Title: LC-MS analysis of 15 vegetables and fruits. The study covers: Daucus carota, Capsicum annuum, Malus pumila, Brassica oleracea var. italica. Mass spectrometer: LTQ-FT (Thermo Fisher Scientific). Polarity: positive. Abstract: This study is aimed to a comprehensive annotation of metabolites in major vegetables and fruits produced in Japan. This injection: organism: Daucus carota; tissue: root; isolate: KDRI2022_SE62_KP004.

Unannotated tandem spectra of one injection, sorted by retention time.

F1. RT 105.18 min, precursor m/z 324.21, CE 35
m/z 268.13 | 100

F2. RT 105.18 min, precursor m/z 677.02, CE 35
m/z 336.21 | 21; 400.90 | 15; 478.65 | 20; 500.50 | 16; 514.13 | 20; 539.85 | 15; 547.07 | 25; 554.15 | 21; 554.80 | 17; 587.17 | 35; 591.93 | 26; 603.01 | 17; 612.55 | 57; 627.73 | 57; 630.34 | 40; 632.87 | 16; 635.48 | 100; 636.38 | 41; 639.18 | 19; 651.51 | 14; 652.28 | 14; 652.89 | 32; 654.09 | 42; 656.82 | 29; 658.31 | 71; 661.08 | 33; 668.47 | 15; 672.15 | 16

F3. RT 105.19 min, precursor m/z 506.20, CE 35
m/z 198.61 | 18; 251.20 | 10; 268.05 | 11; 276.23 | 10; 307.27 | 10; 309.41 | 18; 313.22 | 14; 335.61 | 10; 348.25 | 10; 369.99 | 19; 399.70 | 48; 415.70 | 14; 417.79 | 15; 445.56 | 18; 460.03 | 12; 461.72 | 39; 464.84 | 64; 469.46 | 14; 472.08 | 16; 476.35 | 21; 477.59 | 28; 478.90 | 37; 482.66 | 19; 487.96 | 100; 488.71 | 52; 492.04 | 15; 497.02 | 21; 506.01 | 16

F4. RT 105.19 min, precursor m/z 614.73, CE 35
m/z 302.15 | 20; 310.30 | 10; 311.24 | 11; 337.14 | 13; 349.37 | 16; 373.40 | 10; 428.06 | 14; 465.96 | 20; 485.10 | 10; 497.39 | 11; 527.56 | 32; 540.43 | 29; 550.13 | 24; 560.04 | 40; 564.35 | 18; 569.33 | 24; 570.50 | 19; 573.95 | 35; 582.85 | 17; 584.42 | 26; 585.61 | 17; 594.44 | 66; 596.49 | 100; 600.64 | 25; 602.90 | 49; 603.81 | 40; 606.44 | 18; 615.04 | 25

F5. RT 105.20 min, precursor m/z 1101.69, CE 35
m/z 339.16 | 9; 485.32 | 6; 485.98 | 8; 597.89 | 9; 607.06 | 19; 647.30 | 48; 658.15 | 5; 665.39 | 100; 730.53 | 15; 745.10 | 5; 833.56 | 5; 891.45 | 13; 895.72 | 5; 928.60 | 11; 1043.47 | 45; 1055.15 | 4; 1082.83 | 10; 1083.54 | 24

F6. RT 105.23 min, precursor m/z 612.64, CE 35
m/z 263.29 | 15; 278.95 | 23; 305.26 | 19; 310.39 | 27; 325.18 | 15; 470.41 | 36; 472.35 | 19; 479.37 | 33; 484.21 | 27; 521.79 | 23; 523.37 | 15; 530.13 | 42; 538.86 | 14; 548.07 | 25; 551.54 | 19; 554.31 | 34; 557.65 | 41; 569.46 | 44; 571.58 | 21; 576.10 | 20; 584.62 | 17; 590.05 | 35; 591.52 | 51; 594.20 | 85; 595.02 | 100; 597.10 | 26; 598.12 | 71; 612.65 | 52

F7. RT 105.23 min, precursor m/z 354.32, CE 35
m/z 267.02 | 6; 307.93 | 5; 313.05 | 100; 330.89 | 32; 336.04 | 6

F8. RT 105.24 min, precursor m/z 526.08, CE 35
m/z 273.04 | 16; 275.83 | 30; 283.36 | 23; 287.51 | 17; 377.45 | 28; 394.24 | 16; 420.93 | 24; 427.89 | 37; 431.38 | 30; 453.08 | 45; 454.38 | 34; 463.26 | 46; 464.97 | 85; 465.99 | 25; 477.83 | 16; 478.93 | 35; 479.87 | 29; 482.53 | 40; 484.88 | 100; 488.60 | 16; 497.36 | 28; 502.71 | 58; 505.53 | 99; 507.67 | 73; 508.36 | 43; 511.91 | 24; 512.67 | 36; 516.35 | 26

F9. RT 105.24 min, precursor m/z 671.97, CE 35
m/z 204.84 | 35; 268.77 | 29; 335.40 | 40; 341.04 | 29; 415.18 | 47; 417.37 | 35; 429.30 | 34; 444.23 | 36; 449.72 | 41; 482.31 | 39; 495.25 | 49; 516.08 | 41; 567.20 | 71; 578.87 | 40; 597.18 | 31; 614.74 | 83; 620.10 | 57; 630.55 | 43; 633.78 | 33; 636.55 | 36; 639.36 | 64; 642.60 | 100; 644.09 | 49; 648.67 | 53; 651.09 | 65; 661.30 | 87; 662.20 | 68; 663.04 | 35

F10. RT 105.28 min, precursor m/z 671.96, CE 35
m/z 205.17 | 21; 298.33 | 16; 340.39 | 22; 371.45 | 28; 476.14 | 18; 480.03 | 22; 488.25 | 14; 492.26 | 35; 499.55 | 19; 513.31 | 21; 524.16 | 19; 527.03 | 29; 549.22 | 15; 554.31 | 20; 557.31 | 23; 582.38 | 41; 600.49 | 34; 612.54 | 68; 613.60 | 32; 619.56 | 27; 625.40 | 76; 629.08 | 20; 630.33 | 18; 649.72 | 37; 651.25 | 32; 653.54 | 100; 654.40 | 61; 663.50 | 26

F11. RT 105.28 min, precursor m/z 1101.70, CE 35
m/z 339.32 | 8; 485.43 | 15; 486.16 | 7; 514.27 | 7; 536.33 | 5; 632.54 | 4; 647.32 | 46; 665.41 | 100; 762.35 | 6; 834.75 | 5; 859.22 | 10; 859.87 | 6; 869.27 | 11; 970.51 | 16; 1003.60 | 4; 1043.63 | 13; 1057.34 | 7; 1066.89 | 14; 1083.20 | 12; 1083.90 | 9

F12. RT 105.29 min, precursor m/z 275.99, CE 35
m/z 153.73 | 7; 169.92 | 49; 173.94 | 94; 181.84 | 29; 185.84 | 8; 187.88 | 12; 197.98 | 32; 199.91 | 57; 201.82 | 6; 203.98 | 14; 209.92 | 59; 215.83 | 33; 217.00 | 6; 217.88 | 13; 227.93 | 78; 231.87 | 11; 233.09 | 6; 234.85 | 74; 239.97 | 18; 245.77 | 18; 247.80 | 6; 252.77 | 18; 254.92 | 11; 257.78 | 100; 258.67 | 8; 261.09 | 5; 266.66 | 12; 276.04 | 12

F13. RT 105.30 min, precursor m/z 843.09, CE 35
m/z 322.21 | 10; 323.89 | 10; 426.74 | 40; 437.48 | 11; 527.30 | 15; 528.02 | 11; 574.07 | 31; 587.17 | 9; 589.06 | 35; 604.97 | 13; 623.27 | 53; 688.33 | 19; 700.74 | 52; 727.83 | 33; 743.30 | 21; 751.20 | 100; 761.84 | 19; 762.90 | 17; 765.17 | 33; 797.04 | 44; 800.84 | 29; 807.61 | 18; 813.32 | 47; 825.38 | 18; 829.65 | 41; 830.42 | 72; 833.00 | 52; 834.55 | 13

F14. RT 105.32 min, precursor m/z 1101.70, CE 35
m/z 485.37 | 12; 486.00 | 7; 514.27 | 6; 538.52 | 8; 598.67 | 6; 647.34 | 25; 665.33 | 100; 730.41 | 10; 745.38 | 5; 760.58 | 5; 762.31 | 7; 854.55 | 5; 873.47 | 4; 874.42 | 6; 891.39 | 7; 892.11 | 11; 892.77 | 7; 924.42 | 6; 1043.58 | 9; 1055.25 | 8; 1083.66 | 17

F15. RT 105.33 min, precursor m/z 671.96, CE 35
m/z 327.23 | 19; 373.12 | 16; 388.32 | 23; 411.46 | 23; 412.14 | 17; 534.28 | 27; 537.01 | 18; 541.83 | 29; 552.14 | 36; 567.22 | 49; 576.19 | 36; 597.71 | 40; 607.83 | 29; 609.13 | 19; 619.91 | 36; 625.72 | 66; 630.60 | 27; 634.57 | 36; 635.36 | 39; 636.02 | 17; 641.38 | 18; 645.70 | 26; 647.71 | 53; 650.61 | 35; 653.89 | 100; 655.04 | 32; 662.97 | 29; 665.81 | 19

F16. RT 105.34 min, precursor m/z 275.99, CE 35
m/z 143.85 | 10; 169.97 | 38; 173.94 | 81; 182.00 | 39; 183.08 | 7; 185.85 | 7; 187.89 | 5; 197.80 | 38; 199.81 | 64; 203.89 | 7; 209.95 | 54; 211.93 | 8; 215.94 | 38; 217.97 | 10; 227.96 | 90; 230.11 | 6; 231.86 | 7; 234.30 | 6; 234.92 | 100; 240.08 | 13; 243.95 | 5; 245.91 | 14; 248.00 | 10; 252.72 | 19; 257.36 | 19; 258.04 | 82; 262.14 | 7; 267.48 | 6

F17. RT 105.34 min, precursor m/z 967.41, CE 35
m/z 357.19 | 17; 552.74 | 26; 597.57 | 17; 709.58 | 13; 749.74 | 27; 830.88 | 11; 873.21 | 23; 879.63 | 35; 881.97 | 100; 901.10 | 20; 920.11 | 31; 936.91 | 31; 952.42 | 65

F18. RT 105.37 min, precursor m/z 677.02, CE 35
m/z 238.07 | 12; 278.93 | 11; 311.34 | 16; 351.10 | 31; 378.12 | 13; 408.30 | 16; 416.34 | 19; 436.33 | 16; 531.41 | 16; 561.28 | 10; 568.94 | 10; 572.04 | 11; 587.18 | 11; 597.68 | 32; 611.06 | 12; 630.20 | 22; 631.96 | 21; 636.15 | 100; 639.74 | 19; 640.59 | 14; 645.39 | 20; 647.11 | 53; 652.36 | 24; 654.02 | 56; 657.83 | 23; 658.66 | 62; 668.06 | 24; 668.73 | 35

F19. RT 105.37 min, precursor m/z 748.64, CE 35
m/z 287.39 | 16; 311.28 | 9; 476.96 | 27; 545.65 | 44; 558.38 | 11; 562.28 | 18; 584.36 | 12; 590.43 | 19; 596.91 | 10; 616.26 | 9; 641.23 | 60; 647.47 | 15; 648.47 | 48; 652.30 | 29; 657.88 | 11; 661.12 | 30; 668.36 | 24; 682.17 | 26; 691.40 | 33; 699.87 | 9; 707.20 | 100; 720.16 | 11; 722.11 | 33; 725.77 | 20; 730.12 | 85; 732.69 | 13; 739.79 | 30; 748.34 | 14

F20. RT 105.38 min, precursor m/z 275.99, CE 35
m/z 143.99 | 6; 169.92 | 82; 173.86 | 100; 181.82 | 44; 187.19 | 7; 187.81 | 6; 197.96 | 60; 199.84 | 74; 203.91 | 8; 210.00 | 84; 211.96 | 5; 215.41 | 8; 216.07 | 26; 216.95 | 12; 227.97 | 96; 229.89 | 6; 231.99 | 20; 234.85 | 86; 239.81 | 14; 243.84 | 7; 245.70 | 22; 248.15 | 11; 252.88 | 18; 255.38 | 8; 257.96 | 94; 261.36 | 9; 266.51 | 21; 267.41 | 5

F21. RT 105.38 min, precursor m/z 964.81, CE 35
m/z 769.24 | 39; 863.13 | 100; 885.67 | 69; 941.56 | 21

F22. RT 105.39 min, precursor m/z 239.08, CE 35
m/z 194.89 | 5; 211.04 | 5; 221.02 | 100; 222.08 | 5

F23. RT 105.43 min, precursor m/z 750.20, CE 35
m/z 329.92 | 94; 596.22 | 94; 707.39 | 46; 708.34 | 89; 714.40 | 100

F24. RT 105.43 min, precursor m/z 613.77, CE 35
m/z 542.30 | 100

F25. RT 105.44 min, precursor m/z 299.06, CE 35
m/z 134.97 | 20; 195.92 | 37; 219.80 | 15; 227.01 | 15; 252.22 | 13; 255.24 | 20; 256.20 | 23; 258.68 | 23; 270.80 | 100; 281.23 | 34; 283.03 | 27; 284.80 | 12; 288.67 | 19

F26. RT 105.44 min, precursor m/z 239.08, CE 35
m/z 221.02 | 100; 236.98 | 5; 239.18 | 12

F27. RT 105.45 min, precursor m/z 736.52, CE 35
m/z 239.11 | 26; 663.69 | 9; 698.01 | 100; 713.63 | 94; 719.45 | 22

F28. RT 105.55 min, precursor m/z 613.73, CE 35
m/z 244.76 | 29; 524.95 | 100; 571.44 | 57; 595.37 | 34

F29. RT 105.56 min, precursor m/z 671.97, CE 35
m/z 495.10 | 32; 631.07 | 37; 639.05 | 100; 645.73 | 87; 663.02 | 24

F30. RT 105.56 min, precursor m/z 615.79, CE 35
m/z 308.38 | 12; 494.78 | 24; 540.00 | 38; 544.80 | 14; 576.81 | 34; 579.55 | 12; 584.93 | 64; 591.22 | 100; 606.72 | 16

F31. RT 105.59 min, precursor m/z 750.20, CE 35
m/z 391.97 | 22; 550.23 | 100; 590.97 | 15; 692.63 | 32; 705.40 | 62; 719.88 | 73

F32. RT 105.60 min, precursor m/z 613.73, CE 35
m/z 491.23 | 25; 580.73 | 100; 595.62 | 92

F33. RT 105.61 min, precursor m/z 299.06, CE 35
m/z 270.93 | 100

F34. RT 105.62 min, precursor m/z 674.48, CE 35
m/z 420.05 | 100

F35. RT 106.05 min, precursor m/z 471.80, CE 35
m/z 217.95 | 5; 300.85 | 11; 305.29 | 17; 309.29 | 13; 310.11 | 26; 333.30 | 15; 379.56 | 17; 392.72 | 7; 395.95 | 6; 402.35 | 12; 407.38 | 14; 426.34 | 7; 428.55 | 16; 430.87 | 7; 431.82 | 16; 443.24 | 11; 443.98 | 25; 444.85 | 26; 445.53 | 17; 449.73 | 29; 454.81 | 9; 457.71 | 10; 459.40 | 100; 462.10 | 26; 463.19 | 24; 471.61 | 12

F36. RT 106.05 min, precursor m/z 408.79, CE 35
m/z 148.86 | 9; 171.36 | 6; 173.31 | 9; 175.10 | 8; 217.83 | 14; 276.70 | 8; 297.21 | 8; 317.98 | 9; 318.85 | 100; 336.71 | 16; 347.85 | 7; 350.84 | 6; 354.86 | 9; 355.48 | 27; 363.15 | 14; 364.01 | 24; 364.94 | 17; 367.18 | 60; 368.14 | 19; 368.87 | 8; 382.65 | 7; 384.79 | 22; 385.80 | 9; 387.52 | 23; 388.79 | 17; 391.06 | 41; 391.86 | 7; 408.53 | 17

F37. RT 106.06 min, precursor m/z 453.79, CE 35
m/z 189.13 | 4; 252.19 | 8; 302.99 | 4; 310.15 | 5; 353.13 | 9; 363.84 | 100; 365.48 | 18; 369.07 | 6; 370.80 | 4; 373.22 | 6; 381.51 | 11; 391.28 | 5; 393.02 | 13; 394.24 | 15; 395.09 | 17; 408.90 | 18; 411.78 | 20; 413.20 | 6; 416.78 | 14; 422.69 | 6; 424.88 | 8; 430.22 | 20; 433.26 | 9; 436.56 | 14; 444.28 | 4

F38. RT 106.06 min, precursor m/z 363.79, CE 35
m/z 222.97 | 6; 253.83 | 5; 267.11 | 5; 301.77 | 8; 318.16 | 23; 319.00 | 100; 319.84 | 93; 320.78 | 10; 323.34 | 8; 328.27 | 8; 333.79 | 6; 334.68 | 11; 335.49 | 11; 345.37 | 32; 346.05 | 6; 349.16 | 7; 355.15 | 11; 363.60 | 7

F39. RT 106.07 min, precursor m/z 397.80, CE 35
m/z 220.88 | 23; 272.12 | 14; 273.65 | 38; 278.15 | 23; 282.69 | 23; 307.89 | 21; 308.91 | 17; 311.14 | 14; 315.34 | 14; 336.91 | 25; 338.19 | 29; 351.83 | 100; 353.07 | 87; 353.98 | 44; 354.90 | 45; 356.49 | 40; 368.32 | 48; 369.47 | 16; 370.49 | 20; 372.06 | 27; 375.62 | 22; 377.58 | 54; 379.51 | 62; 380.25 | 43; 383.12 | 22; 384.52 | 48; 388.81 | 16; 389.45 | 82

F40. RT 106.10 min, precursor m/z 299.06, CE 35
m/z 239.00 | 28; 257.73 | 13; 262.89 | 17; 281.04 | 100

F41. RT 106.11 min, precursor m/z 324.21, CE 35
m/z 268.25 | 100; 306.04 | 5

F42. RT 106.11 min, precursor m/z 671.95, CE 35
m/z 206.02 | 36; 232.06 | 19; 274.33 | 15; 444.27 | 11; 463.46 | 52; 503.45 | 33; 569.77 | 31; 573.38 | 100; 579.45 | 13; 582.36 | 19; 613.29 | 94; 624.31 | 11; 627.15 | 94; 630.00 | 22; 631.95 | 60; 651.59 | 36; 653.47 | 98; 654.17 | 36; 655.25 | 36

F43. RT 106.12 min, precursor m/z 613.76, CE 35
m/z 244.49 | 39; 295.24 | 43; 523.36 | 28; 569.89 | 67; 580.74 | 100; 597.26 | 18

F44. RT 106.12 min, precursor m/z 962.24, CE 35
m/z 495.12 | 100; 621.64 | 57; 635.64 | 83

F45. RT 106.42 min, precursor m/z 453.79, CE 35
m/z 363.87 | 100; 373.84 | 6; 379.66 | 5; 381.42 | 5; 408.13 | 8; 408.78 | 20; 411.88 | 9; 444.79 | 10

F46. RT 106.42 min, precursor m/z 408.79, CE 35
m/z 277.06 | 6; 282.17 | 5; 306.71 | 9; 317.10 | 8; 318.75 | 100; 335.55 | 6; 363.78 | 23; 365.00 | 6; 367.20 | 23; 368.31 | 5; 388.02 | 14; 390.10 | 15; 391.23 | 11; 399.71 | 24

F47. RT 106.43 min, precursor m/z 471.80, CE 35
m/z 173.16 | 33; 289.21 | 21; 331.15 | 40; 388.24 | 31; 389.02 | 42; 390.99 | 11; 398.57 | 59; 405.71 | 95; 409.69 | 69; 410.38 | 22; 411.08 | 20; 413.26 | 83; 423.17 | 40; 429.37 | 46; 442.41 | 88; 443.07 | 55; 447.14 | 99; 449.13 | 95; 453.61 | 69; 462.16 | 100

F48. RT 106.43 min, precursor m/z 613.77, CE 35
m/z 283.13 | 14; 418.72 | 41; 473.31 | 25; 483.29 | 22; 511.02 | 28; 523.83 | 25; 524.87 | 20; 526.12 | 9; 541.65 | 47; 553.55 | 45; 578.04 | 6; 585.36 | 32; 592.50 | 50; 595.99 | 100; 604.73 | 60

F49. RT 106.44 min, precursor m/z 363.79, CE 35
m/z 168.86 | 5; 200.89 | 23; 267.16 | 9; 275.77 | 4; 283.62 | 6; 306.09 | 8; 307.32 | 6; 318.70 | 100; 319.91 | 50; 335.86 | 13; 340.85 | 7; 345.81 | 15; 350.26 | 20; 351.94 | 5; 353.90 | 10; 355.17 | 10; 359.95 | 7; 360.99 | 5; 363.83 | 20

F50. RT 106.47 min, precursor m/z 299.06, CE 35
m/z 90.91 | 7; 174.80 | 5; 211.27 | 13; 212.23 | 11; 212.98 | 11; 215.40 | 11; 219.18 | 5; 219.80 | 5; 227.98 | 10; 232.70 | 6; 236.92 | 14; 239.25 | 7; 251.97 | 5; 257.98 | 15; 266.80 | 11; 267.67 | 12; 269.12 | 17; 270.91 | 34; 275.07 | 14; 277.05 | 5; 280.82 | 100; 281.93 | 5; 282.89 | 5; 284.86 | 8; 289.42 | 26; 290.55 | 35; 298.92 | 20

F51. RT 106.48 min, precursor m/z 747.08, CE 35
m/z 268.28 | 8; 451.33 | 21; 485.24 | 44; 596.69 | 14; 615.40 | 19; 620.66 | 34; 657.31 | 7; 683.15 | 19; 686.58 | 11; 698.44 | 35; 706.03 | 34; 717.99 | 14; 724.23 | 42; 737.86 | 100; 738.69 | 35
